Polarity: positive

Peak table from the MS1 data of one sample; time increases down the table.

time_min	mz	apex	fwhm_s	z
17.06	774.583	5.1e1	5	-
17.06	719.702	4.8e1	4	-
17.06	398.363	4.7e1	4	-
17.06	432.343	4.6e1	6	-
17.06	505.435	1.4e2	6	-
17.06	587.501	1.4e2	5	-
17.06	559.469	1.3e2	6	-
17.06	516.434	1.3e2	18	-
17.06	477.403	1.3e2	28	-
17.06	481.326	1.3e2	3	-
17.06	599.504	1.2e2	9	-
17.06	449.371	1.2e2	33	-
17.06	393.311	1.2e2	43	-
17.06	540.427	1.1e2	15	-
17.06	486.384	8.9e1	3	-
17.06	411.354	8.9e1	11	-
17.06	383.327	8.0e1	10	-
17.06	782.640	6.7e1	4	-
17.06	457.347	6.5e1	25	-
17.06	472.373	6.3e1	8	-
17.06	428.404	5.2e1	3	-
17.07	531.448	1.4e2	6	-
17.07	527.419	1.3e2	12	-
17.07	503.412	1.3e2	4	-
17.07	439.386	1.2e2	11	-
17.07	568.460	1.1e2	27	-
17.07	488.396	1.1e2	10	-
17.07	597.483	9.6e1	16	-
17.07	425.368	9.1e1	18	-
17.07	691.655	9.0e1	14	-
17.07	395.329	8.5e1	14	-
17.07	702.668	8.4e1	5	-
17.07	542.552	6.5e1	9	-
17.07	382.326	6.0e1	2	-
17.07	690.525	4.3e1	5	-
17.08	498.493	1.4e2	7	1
17.08	669.564	1.1e2	10	-
17.08	724.641	9.9e1	5	-
17.08	417.301	8.9e1	6	-
17.08	610.170	8.6e1	23	-
17.09	698.603	1.5e2	5	-
17.09	645.589	1.3e2	6	-
17.09	641.537	1.2e2	7	-
17.09	451.393	1.2e2	5	-
17.09	692.673	1.2e2	5	-
17.09	596.488	1.1e2	5	-
17.09	443.325	8.9e1	5	-
17.09	706.687	8.1e1	3	-
17.09	217.107	7.4e1	3	-
17.09	444.336	5.0e1	5	-
17.09	808.674	4.5e1	4	-
17.09	577.366	4.4e1	3	-
17.09	829.651	4.2e1	6	-
17.10	463.388	1.4e2	36	-
17.10	454.426	1.4e2	5	-
17.10	627.534	1.4e2	3	-
17.10	481.438	1.4e2	6	-
17.10	597.599	1.3e2	19	-
17.10	459.342	1.2e2	5	-
17.10	651.635	1.2e2	6	-
17.10	652.656	1.2e2	4	-
17.10	682.601	1.1e2	6	-
17.10	366.314	1.1e2	25	-
17.10	470.450	1.1e2	6	-
17.10	422.365	1.0e2	11	-
17.10	484.473	1.0e2	3	-
17.10	407.327	9.7e1	15	-
17.10	460.367	9.2e1	10	-
17.10	527.525	9.0e1	14	-
17.10	435.361	8.8e1	4	-
17.10	446.348	8.3e1	6	-
17.10	421.346	8.2e1	15	-
17.10	434.366	8.1e1	15	-
17.10	433.348	6.9e1	12	-
17.10	581.452	5.9e1	7	-
17.10	539.408	5.2e1	4	-
17.11	658.610	1.4e2	8	-
17.11	450.393	1.4e2	14	-
17.11	688.638	1.3e2	3	-
17.11	541.435	1.1e2	6	-
17.11	623.503	8.5e1	5	-
17.11	513.507	7.2e1	7	-
17.11	427.389	5.2e1	7	-
17.12	668.597	1.4e2	9	-
17.12	437.370	1.3e2	14	-
17.12	380.321	1.1e2	36	-
17.12	611.604	1.1e2	4	-
17.12	448.376	1.1e2	21	-
17.12	555.446	9.1e1	9	-
17.12	639.637	7.8e1	3	-
17.12	639.502	7.7e1	6	-
17.12	377.304	5.6e1	6	-
17.12	394.334	9.9e1	39	-
17.12	397.331	7.9e1	7	-
17.12	399.296	7.3e1	4	-
17.12	528.534	6.5e1	15	-
17.12	720.712	5.7e1	10	-
17.12	291.253	5.0e1	2	-
17.13	543.440	1.3e2	24	-
17.13	637.621	1.3e2	5	-
17.13	502.425	1.2e2	11	-
17.13	545.458	1.2e2	5	-
17.13	462.397	1.2e2	6	-
17.13	661.624	1.1e2	7	-
17.13	713.597	8.1e1	3	-
17.13	456.444	7.3e1	4	-
17.14	436.379	1.3e2	35	-
17.14	449.374	1.2e2	28	-
17.14	437.378	1.1e2	5	-
17.14	555.551	9.2e1	11	-
17.14	471.357	8.2e1	12	-
17.14	432.350	5.6e1	9	-
17.14	384.347	5.4e1	9	-
17.14	708.607	5.3e1	3	-
17.15	451.388	1.4e2	42	-
17.15	645.568	1.3e2	6	-
17.15	696.615	1.1e2	8	-
17.15	425.373	8.9e1	18	-
17.15	381.319	8.3e1	9	-
17.15	679.666	7.6e1	15	-
17.15	383.325	6.9e1	5	-
17.15	727.627	6.1e1	5	-
17.15	719.686	5.5e1	4	-
17.16	545.462	1.4e2	30	-
17.16	744.574	9.4e1	6	-
17.16	570.577	9.1e1	15	-
17.16	554.441	8.5e1	10	-
17.16	651.531	7.4e1	6	-
17.16	689.666	6.2e1	7	-
17.17	467.416	1.3e2	15	-
17.17	641.538	1.2e2	8	-
17.17	335.273	1.1e2	7	-
17.17	415.297	1.0e2	14	-
17.17	663.645	8.8e1	6	-
17.17	392.298	7.6e1	3	-
17.17	369.311	5.3e1	8	-
17.17	611.165	4.7e1	7	-
17.17	479.417	1.5e2	52	-
17.17	540.435	1.0e2	5	-
17.17	666.665	9.9e1	4	-
17.17	405.308	9.4e1	11	-
17.17	688.526	9.0e1	3	-
17.17	652.544	8.8e1	6	-
17.17	659.493	8.5e1	4	-
17.17	456.438	8.4e1	9	-
17.17	639.645	7.0e1	18	-
17.17	707.475	5.9e1	4	-
17.17	336.290	5.9e1	5	-
17.17	182.189	3.7e1	7	-
17.17	913.708	3.6e1	4	-
17.18	661.615	1.2e2	4	-
17.18	663.631	1.1e2	20	-
17.18	569.569	1.0e2	42	-
17.18	446.342	8.7e1	3	-
17.18	718.704	8.5e1	5	-
17.18	354.284	6.6e1	12	-
17.18	402.290	6.6e1	13	-
17.18	368.306	5.7e1	4	-
17.18	760.563	5.5e1	6	-
17.19	477.407	1.4e2	8	-
17.19	652.648	1.4e2	6	1
17.19	690.660	1.3e2	40	-
17.19	489.399	1.1e2	9	-
17.19	569.448	1.0e2	10	-
17.19	625.622	8.6e1	12	-
17.19	744.555	7.7e1	6	-
17.20	465.401	1.4e2	41	-
17.20	459.345	1.3e2	8	-
17.20	487.375	1.3e2	13	-
17.20	497.469	1.3e2	11	-
17.20	503.414	1.2e2	14	-
17.20	709.508	1.2e2	5	-
17.20	731.476	9.4e1	5	-
17.20	489.331	9.3e1	9	-
17.20	661.486	8.7e1	10	-
17.20	685.423	7.8e1	5	-
17.20	412.377	7.6e1	7	-
17.20	556.566	7.1e1	14	-
17.20	313.233	6.8e1	13	-
17.20	514.522	6.5e1	14	-
17.20	458.365	5.3e1	4	-
17.20	486.480	5.0e1	3	-
17.20	291.249	4.6e1	17	-
17.21	557.452	1.4e2	44	-
17.21	645.584	1.3e2	19	-
17.21	441.337	1.2e2	4	-
17.21	474.390	1.1e2	41	-
17.21	541.542	1.1e2	16	-
17.21	616.454	1.0e2	7	-
17.21	437.377	1.0e2	4	-
17.21	680.465	8.6e1	4	-
17.21	499.496	5.7e1	3	-
17.22	637.628	1.2e2	5	-
17.22	541.536	1.2e2	28	-
17.22	423.351	1.2e2	29	-
17.22	555.560	1.1e2	5	-
17.22	731.491	1.1e2	5	-
17.22	569.463	9.8e1	4	-
17.22	677.655	7.3e1	9	-
17.22	403.302	7.2e1	9	-
17.22	102.090	7.1e1	19	-
17.22	368.313	6.9e1	7	-
17.22	584.605	6.7e1	4	-
17.22	691.528	6.4e1	5	-
17.22	736.532	5.4e1	5	-
17.22	804.595	5.0e1	4	-
17.22	149.025	3.8e1	5	-
17.23	657.564	1.4e2	8	-
17.23	488.397	1.3e2	4	-
17.23	659.602	1.1e2	13	-
17.23	740.628	9.3e1	8	-
17.23	746.549	8.8e1	10	-
17.23	704.685	8.5e1	6	-
17.23	406.331	7.8e1	22	-
17.23	382.328	6.4e1	4	-
17.23	732.696	6.0e1	4	-
17.23	427.398	5.1e1	8	-
17.23	747.536	1.1e2	14	-
17.23	611.613	1.1e2	6	-
17.23	443.328	1.0e2	19	-
17.23	583.464	1.0e2	4	-
17.23	555.437	8.9e1	4	-
17.23	541.428	8.6e1	6	-
17.23	667.554	7.6e1	6	-
17.23	500.510	5.3e1	4	-
17.23	377.307	4.8e1	5	-
17.23	414.388	4.3e1	5	-
17.24	467.417	1.5e2	4	-
17.24	473.364	1.3e2	28	-
17.24	420.340	1.2e2	12	-
17.24	716.674	9.9e1	5	-
17.24	533.361	7.2e1	8	-
17.25	637.616	1.5e2	5	-
17.25	467.424	1.3e2	9	-
17.25	682.587	1.3e2	6	-
17.26	527.423	1.4e2	6	-
17.26	702.666	9.9e1	10	-
17.26	555.553	9.4e1	5	-
17.26	597.496	9.2e1	7	-
17.27	686.631	1.2e2	4	1
17.27	456.435	7.3e1	4	-
17.27	486.380	7.3e1	4	-
17.27	369.312	4.7e1	4	-
17.28	463.394	1.3e2	5	-
17.28	415.293	1.0e2	7	-
17.28	426.397	9.3e1	20	-
17.28	460.371	8.8e1	3	-
17.28	570.587	7.9e1	7	-
17.28	399.300	6.5e1	5	-
17.28	367.308	6.0e1	8	-
17.28	731.669	5.0e1	4	-
17.28	921.696	4.5e1	4	-
17.28	598.503	1.3e2	7	-
17.28	685.584	1.3e2	6	-
17.28	481.438	1.3e2	23	-
17.28	511.483	1.2e2	5	-
17.28	643.561	1.2e2	10	-
17.28	513.401	1.1e2	4	-
17.28	704.674	1.1e2	8	-
17.28	484.474	1.0e2	7	-
17.28	486.386	8.7e1	7	-
17.28	705.511	8.0e1	11	-
17.28	383.331	7.1e1	8	-
17.29	569.457	9.4e1	4	-
17.29	469.442	8.1e1	4	-
17.30	485.379	1.5e2	8	-
17.30	629.546	1.4e2	10	-
17.30	437.373	1.1e2	17	-
17.30	699.195	1.1e2	7	-
17.30	661.627	1.1e2	12	-
17.30	420.332	1.0e2	3	-
17.30	706.688	9.5e1	5	-
17.30	716.559	7.3e1	4	-
17.30	533.350	6.2e1	5	-
17.30	808.663	5.5e1	3	-
17.31	450.393	1.5e2	12	-
17.31	477.404	1.3e2	10	-
17.31	599.509	1.2e2	5	-
17.31	447.353	1.0e2	7	-
17.31	555.447	9.0e1	11	-
17.31	689.655	8.2e1	13	-
17.31	442.422	6.5e1	5	-
17.31	788.583	6.3e1	7	-
17.31	717.544	5.8e1	4	-
17.31	313.229	5.6e1	5	-
17.31	382.329	5.5e1	3	-
17.32	455.380	1.3e2	3	-
17.32	491.423	1.3e2	3	-
17.32	671.574	1.1e2	4	-
17.32	354.291	5.8e1	6	-
17.32	686.507	4.7e1	5	-
17.33	462.392	1.3e2	30	-
17.33	631.582	1.2e2	7	-
17.33	540.434	1.1e2	3	-
17.33	667.539	7.2e1	4	-
17.34	659.510	8.3e1	5	-
17.34	948.692	6.8e1	4	-
17.34	371.271	6.3e1	7	-
17.34	732.548	6.0e1	4	-
17.34	702.534	1.5e2	9	-
17.34	512.507	1.4e2	2	-
17.34	441.354	1.4e2	5	-
17.34	747.549	7.4e1	7	-
17.34	768.636	6.7e1	5	-
17.34	610.177	5.2e1	4	-
17.35	643.551	1.3e2	5	-
17.35	696.599	1.1e2	5	-
17.35	694.676	8.2e1	4	-
17.35	790.588	7.1e1	5	-
17.35	533.355	6.6e1	8	-
17.35	834.224	4.1e1	7	-
17.36	904.677	1.5e2	5	1
17.36	543.440	1.3e2	19	-
17.36	557.459	1.3e2	7	-
17.36	488.401	1.1e2	12	-
17.36	909.632	9.3e1	4	-
17.36	423.353	9.3e1	9	-
17.36	584.596	8.2e1	7	-
17.36	489.331	7.5e1	3	-
17.36	693.475	7.0e1	3	-
17.36	403.297	5.9e1	13	-
17.36	782.655	5.6e1	4	-
17.36	427.396	4.7e1	8	-
17.36	336.288	4.3e1	6	-
17.37	516.442	1.3e2	5	-
17.37	597.598	1.3e2	16	-
17.37	448.377	1.1e2	39	-
17.37	627.544	1.1e2	4	-
17.37	905.666	7.2e1	4	-
17.37	711.601	7.0e1	4	-
17.37	471.355	6.8e1	14	-
17.37	660.491	6.7e1	6	-
17.37	918.670	6.4e1	14	-
17.37	368.312	5.8e1	5	-
17.37	525.392	5.2e1	4	-
17.38	533.463	1.5e2	8	-
17.38	517.427	1.4e2	3	-
17.38	865.609	1.1e2	4	-
17.38	677.645	9.3e1	10	-
17.38	800.636	5.4e1	5	-
17.38	750.494	4.5e1	6	-
17.39	465.407	1.5e2	21	-
17.39	647.601	1.3e2	10	-
17.39	515.417	1.2e2	36	-
17.39	502.424	1.2e2	12	-
17.39	497.470	1.1e2	18	-
17.39	671.571	1.1e2	8	-
17.39	682.591	1.1e2	4	-
17.39	449.377	1.1e2	5	-
17.39	651.644	9.8e1	10	-
17.39	683.561	9.1e1	3	-
17.39	726.629	8.9e1	7	-
17.39	740.644	7.7e1	7	-
17.39	435.355	7.2e1	7	-
17.39	738.633	6.8e1	3	-
17.39	833.220	6.8e1	13	-
17.39	383.325	6.6e1	7	-
17.39	598.615	6.4e1	10	-
17.39	442.424	6.4e1	5	-
17.39	458.362	5.5e1	8	-
17.39	407.328	1.1e2	18	-
17.39	447.358	1.1e2	9	-
17.39	702.656	1.0e2	4	-
17.39	541.434	1.0e2	13	-
17.39	499.388	1.0e2	21	-
17.39	706.692	9.1e1	23	-
17.39	460.374	8.8e1	4	-
17.39	433.337	7.9e1	9	-
17.39	456.442	7.7e1	5	-
17.39	718.688	6.9e1	8	1
17.39	556.565	6.7e1	5	-
17.39	418.330	6.5e1	20	-
17.39	352.301	5.8e1	16	-
17.40	597.496	9.9e1	7	-
17.40	405.313	8.9e1	9	-
17.40	427.386	6.9e1	5	-
17.40	732.708	6.5e1	10	-
17.40	917.677	5.2e1	7	-
17.41	668.589	1.4e2	16	-
17.41	821.575	1.1e2	5	-
17.41	471.364	6.8e1	5	-
17.41	428.411	5.9e1	20	-
17.41	832.645	5.2e1	2	-
17.41	367.314	5.0e1	4	-
17.42	683.576	9.6e1	12	-
17.42	391.290	9.2e1	5	-
17.42	483.460	8.9e1	5	-
17.42	786.607	8.3e1	6	-
17.42	725.615	6.7e1	17	-
17.42	834.214	5.9e1	11	-
17.43	584.488	1.5e2	4	-
17.43	777.552	1.5e2	6	-
17.43	598.523	1.4e2	4	-
17.43	545.467	1.3e2	5	-
17.43	498.492	1.3e2	5	-
17.43	587.516	1.3e2	4	-
17.43	692.676	1.3e2	15	-
17.43	422.365	1.2e2	9	-
17.43	658.489	1.1e2	5	-
17.43	415.299	9.6e1	6	-
